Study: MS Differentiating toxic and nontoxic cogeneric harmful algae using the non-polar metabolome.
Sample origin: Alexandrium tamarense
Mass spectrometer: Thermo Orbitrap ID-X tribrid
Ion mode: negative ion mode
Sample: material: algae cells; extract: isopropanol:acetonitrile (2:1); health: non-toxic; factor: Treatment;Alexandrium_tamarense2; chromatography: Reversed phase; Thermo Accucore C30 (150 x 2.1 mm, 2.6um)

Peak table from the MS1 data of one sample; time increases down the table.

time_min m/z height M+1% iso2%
2.36 837.548 3.5e5 - -
2.36 168.836 3.1e5 - -
2.37 370.304 1.1e6 - -
2.37 871.486 9.1e5 66 -
2.37 696.514 6.3e5 - -
2.37 489.372 5.4e5 - -
2.37 539.306 5.1e5 - -
2.38 497.349 9.9e5 - -
2.38 349.241 7.9e5 - -
2.38 921.525 6.8e5 - -
2.38 649.468 6.7e5 - -
2.38 765.446 5.8e5 - -
2.38 159.975 5.7e5 - -
2.38 487.357 5.4e5 - -
2.38 726.524 4.3e5 - -
2.39 721.526 1.1e6 - -
2.39 563.431 1.0e6 - -
2.39 1020.562 8.8e5 - -
2.39 441.395 8.1e5 - -
2.39 444.333 7.9e5 - -
2.39 533.422 7.2e5 - -
2.39 894.541 6.5e5 - -
2.39 598.328 5.4e5 - -
2.39 825.574 5.3e5 - -
2.39 647.489 5.2e5 - -
2.39 797.579 5.0e5 - -
2.39 869.473 4.8e5 - -
2.39 726.561 4.7e5 - -
2.39 765.516 4.4e5 - -
2.39 627.520 4.3e5 - -
2.39 719.511 4.2e5 - -
2.39 753.459 4.0e5 - -
2.39 713.485 3.7e5 - -
2.40 327.290 1.2e6 - -
2.40 709.526 1.2e6 53 -
2.40 353.306 1.1e6 - -
2.40 455.302 1.1e6 - -
2.40 457.317 1.1e6 - -
2.40 724.459 1.1e6 - -
2.40 663.484 1.0e6 39 -
